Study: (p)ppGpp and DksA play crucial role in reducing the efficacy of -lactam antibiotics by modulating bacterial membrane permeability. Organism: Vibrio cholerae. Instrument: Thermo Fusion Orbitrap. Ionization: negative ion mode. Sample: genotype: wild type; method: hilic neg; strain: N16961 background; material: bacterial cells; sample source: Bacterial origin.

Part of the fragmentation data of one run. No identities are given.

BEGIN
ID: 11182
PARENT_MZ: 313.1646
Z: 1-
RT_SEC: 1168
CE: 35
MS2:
(313.161, 100)
(185.008, 58)
(253.217, 23)
(186.015, 15)
(184.015, 13)
(123.145, 12)
(88.865, 12)
(196.095, 11)
END

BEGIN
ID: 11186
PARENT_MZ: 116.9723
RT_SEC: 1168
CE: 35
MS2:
(59.013, 100)
(99.925, 91)
(59.015, 25)
END

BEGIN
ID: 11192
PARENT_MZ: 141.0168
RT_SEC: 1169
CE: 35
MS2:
(59.014, 100)
END

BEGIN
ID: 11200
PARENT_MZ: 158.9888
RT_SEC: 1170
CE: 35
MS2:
(59.014, 100)
(61.018, 5)
END

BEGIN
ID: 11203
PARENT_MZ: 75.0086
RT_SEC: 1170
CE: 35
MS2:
(75.008, 100)
(74.158, 33)
END

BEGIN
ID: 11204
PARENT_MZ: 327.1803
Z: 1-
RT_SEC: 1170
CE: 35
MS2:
(327.177, 100)
(185.008, 51)
(184.015, 15)
(183.012, 14)
(189.003, 14)
(200.789, 12)
(281.248, 11)
(78.871, 11)
(245.942, 11)
END

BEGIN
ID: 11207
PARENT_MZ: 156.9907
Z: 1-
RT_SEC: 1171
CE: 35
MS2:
(59.014, 100)
END

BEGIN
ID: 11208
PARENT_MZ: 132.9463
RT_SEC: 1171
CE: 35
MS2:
(59.013, 100)
(119.202, 25)
(73.663, 22)
(87.607, 21)
(67.792, 21)
(123.041, 20)
(116.363, 20)
END

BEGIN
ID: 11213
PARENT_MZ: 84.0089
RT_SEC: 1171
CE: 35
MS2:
(65.014, 100)
(72.493, 99)
(68.901, 97)
(75.052, 86)
(51.594, 84)
END

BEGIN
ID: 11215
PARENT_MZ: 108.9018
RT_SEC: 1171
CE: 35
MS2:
(67.030, 100)
(101.056, 45)
(81.964, 44)
END

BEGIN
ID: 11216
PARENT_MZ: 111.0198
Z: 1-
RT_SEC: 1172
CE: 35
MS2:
(111.019, 100)
(81.456, 89)
(66.742, 83)
(55.537, 79)
(68.094, 74)
(63.828, 72)
END

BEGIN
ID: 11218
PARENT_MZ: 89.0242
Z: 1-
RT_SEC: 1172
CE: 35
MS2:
(89.024, 100)
(55.605, 54)
(67.025, 50)
(60.412, 49)
(82.771, 49)
(68.756, 48)
(66.322, 46)
(60.491, 46)
(58.654, 44)
(56.825, 43)
(59.691, 41)
END

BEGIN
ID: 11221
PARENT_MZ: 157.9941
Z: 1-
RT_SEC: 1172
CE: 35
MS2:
(59.014, 100)
(60.017, 28)
END

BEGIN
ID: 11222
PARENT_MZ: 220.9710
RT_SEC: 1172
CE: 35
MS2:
(166.983, 100)
(59.013, 57)
(150.008, 54)
(204.047, 33)
(66.994, 31)
(85.916, 31)
END

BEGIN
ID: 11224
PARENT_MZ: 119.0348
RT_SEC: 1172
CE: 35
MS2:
(59.014, 100)
END

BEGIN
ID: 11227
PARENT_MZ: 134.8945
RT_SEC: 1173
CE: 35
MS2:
(134.894, 100)
(99.925, 40)
(59.013, 29)
(67.002, 11)
(130.073, 10)
END

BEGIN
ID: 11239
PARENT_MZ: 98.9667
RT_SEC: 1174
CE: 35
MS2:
(60.993, 100)
(59.013, 48)
(53.021, 26)
(57.921, 25)
END

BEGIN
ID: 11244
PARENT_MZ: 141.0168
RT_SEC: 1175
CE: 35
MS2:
(59.014, 100)
END

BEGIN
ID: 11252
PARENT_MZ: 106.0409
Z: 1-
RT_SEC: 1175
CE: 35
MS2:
(59.014, 100)
(65.014, 38)
(106.041, 27)
(60.017, 22)
(101.088, 8)
END

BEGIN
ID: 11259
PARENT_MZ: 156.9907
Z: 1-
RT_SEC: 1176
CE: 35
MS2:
(59.014, 100)
END

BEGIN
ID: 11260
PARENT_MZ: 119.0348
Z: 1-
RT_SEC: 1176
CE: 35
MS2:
(59.014, 100)
END

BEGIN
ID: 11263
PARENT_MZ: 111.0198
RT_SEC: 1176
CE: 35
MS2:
(111.019, 100)
(60.996, 79)
(69.233, 79)
(87.264, 77)
(71.177, 77)
(84.482, 73)
(56.244, 72)
(64.370, 70)
END

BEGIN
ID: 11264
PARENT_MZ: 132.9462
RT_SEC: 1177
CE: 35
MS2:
(59.013, 100)
(108.669, 24)
(70.365, 21)
(85.095, 20)
(63.823, 20)
(59.339, 19)
(67.950, 19)
(97.478, 18)
(71.186, 18)
(62.687, 17)
END

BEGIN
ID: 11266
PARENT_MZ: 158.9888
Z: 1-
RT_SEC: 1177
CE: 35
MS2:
(59.014, 100)
(61.018, 5)
END

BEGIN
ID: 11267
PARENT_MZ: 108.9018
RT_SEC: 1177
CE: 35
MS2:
(67.030, 100)
(64.633, 34)
(65.014, 33)
(82.030, 28)
(73.629, 27)
(63.220, 25)
END

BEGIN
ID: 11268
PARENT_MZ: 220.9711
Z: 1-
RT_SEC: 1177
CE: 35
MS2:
(59.013, 100)
(166.983, 96)
(76.995, 40)
(103.989, 36)
(76.941, 30)
END

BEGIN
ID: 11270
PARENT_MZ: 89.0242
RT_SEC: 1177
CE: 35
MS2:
(89.024, 100)
(52.920, 67)
(73.997, 55)
(74.948, 55)
(68.089, 53)
END

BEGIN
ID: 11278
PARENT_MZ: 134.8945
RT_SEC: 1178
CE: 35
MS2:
(134.894, 100)
(59.013, 25)
(99.925, 25)
(107.036, 9)
(99.088, 9)
(88.866, 8)
END

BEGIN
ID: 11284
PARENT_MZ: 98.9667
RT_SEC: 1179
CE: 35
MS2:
(60.993, 100)
(59.013, 47)
(59.169, 23)
(57.923, 21)
(80.846, 21)
(71.424, 21)
(73.409, 19)
(53.088, 19)
(75.137, 18)
(60.589, 18)
END

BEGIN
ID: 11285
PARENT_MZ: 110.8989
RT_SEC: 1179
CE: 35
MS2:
(92.647, 100)
(57.089, 92)
(89.886, 89)
(63.165, 80)
(87.493, 75)
(66.100, 75)
(66.108, 73)
(94.377, 72)
(104.000, 71)
END

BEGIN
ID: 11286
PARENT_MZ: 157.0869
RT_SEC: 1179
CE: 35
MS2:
(59.014, 100)
END

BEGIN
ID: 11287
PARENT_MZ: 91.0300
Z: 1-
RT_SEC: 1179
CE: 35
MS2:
(91.030, 100)
(72.309, 44)
(62.411, 40)
(56.894, 38)
END

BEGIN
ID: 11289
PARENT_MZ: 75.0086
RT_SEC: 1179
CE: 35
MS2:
(75.008, 100)
(50.909, 80)
(71.236, 72)
(55.878, 70)
(56.481, 68)
END

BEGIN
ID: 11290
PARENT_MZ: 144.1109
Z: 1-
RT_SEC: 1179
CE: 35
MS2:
(61.988, 100)
(60.017, 51)
(70.741, 41)
(80.760, 34)
(86.079, 33)
(64.731, 32)
(58.436, 32)
(79.840, 32)
END

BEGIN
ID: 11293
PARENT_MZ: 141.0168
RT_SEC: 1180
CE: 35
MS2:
(59.014, 100)
END

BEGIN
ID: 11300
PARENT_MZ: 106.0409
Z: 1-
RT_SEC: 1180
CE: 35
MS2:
(59.014, 100)
(65.014, 39)
(106.041, 32)
(60.017, 18)
(66.003, 10)
END

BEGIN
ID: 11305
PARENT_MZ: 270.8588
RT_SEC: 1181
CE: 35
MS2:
(59.013, 100)
(132.945, 74)
(56.081, 70)
(183.998, 68)
(138.987, 64)
(82.935, 63)
(73.882, 59)
END

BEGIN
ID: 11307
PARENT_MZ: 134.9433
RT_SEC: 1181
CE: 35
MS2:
(99.925, 100)
(59.013, 44)
(68.897, 22)
(73.012, 20)
END

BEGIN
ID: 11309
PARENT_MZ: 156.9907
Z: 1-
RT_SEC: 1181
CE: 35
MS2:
(59.014, 100)
END

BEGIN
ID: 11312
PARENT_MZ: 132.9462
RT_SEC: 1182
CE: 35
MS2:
(59.014, 100)
(55.252, 23)
(73.814, 22)
(89.887, 18)
(52.221, 18)
(80.901, 17)
(110.333, 17)
(54.415, 16)
END

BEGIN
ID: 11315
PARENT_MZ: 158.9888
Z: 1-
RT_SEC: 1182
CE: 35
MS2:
(59.014, 100)
(61.018, 6)
(60.993, 5)
END

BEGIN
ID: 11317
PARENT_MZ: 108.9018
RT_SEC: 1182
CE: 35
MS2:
(106.834, 100)
(77.728, 96)
(104.306, 78)
(52.296, 75)
END

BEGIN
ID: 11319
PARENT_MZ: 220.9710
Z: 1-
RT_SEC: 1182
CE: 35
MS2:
(59.013, 100)
(166.983, 70)
(84.666, 59)
(116.648, 58)
(111.360, 57)
(106.967, 55)
(153.628, 53)
(106.185, 52)
(184.701, 51)
(65.757, 49)
END

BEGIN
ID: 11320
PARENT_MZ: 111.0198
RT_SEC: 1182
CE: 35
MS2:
(111.019, 100)
(97.432, 100)
(80.501, 96)
(56.925, 94)
(92.389, 92)
(89.236, 88)
(57.909, 88)
(92.631, 85)
(66.246, 85)
END

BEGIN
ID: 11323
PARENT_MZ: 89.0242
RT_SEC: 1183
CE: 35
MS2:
(89.024, 100)
(69.836, 43)
END

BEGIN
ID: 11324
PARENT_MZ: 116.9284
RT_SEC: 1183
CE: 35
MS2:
(99.925, 100)
(59.013, 85)
(116.928, 51)
(58.089, 25)
(64.925, 23)
END

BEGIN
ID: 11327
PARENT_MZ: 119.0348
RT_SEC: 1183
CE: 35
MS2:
(59.014, 100)
END

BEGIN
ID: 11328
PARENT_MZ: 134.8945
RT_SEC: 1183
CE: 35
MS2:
(134.894, 100)
(99.925, 38)
(59.013, 12)
(107.050, 9)
END

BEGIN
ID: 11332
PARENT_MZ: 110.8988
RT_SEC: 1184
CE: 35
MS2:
(73.097, 100)
(76.003, 89)
(65.953, 77)
(84.092, 71)
END

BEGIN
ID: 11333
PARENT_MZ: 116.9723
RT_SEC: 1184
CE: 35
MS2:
(59.013, 100)
(99.925, 92)
(76.036, 30)
(74.087, 25)
(89.989, 24)
(71.038, 22)
END

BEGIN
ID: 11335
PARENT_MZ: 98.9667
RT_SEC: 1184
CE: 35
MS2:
(60.993, 100)
(59.013, 51)
(81.859, 28)
(63.124, 28)
(84.370, 28)
(69.693, 26)
(84.026, 24)
(84.368, 24)
END
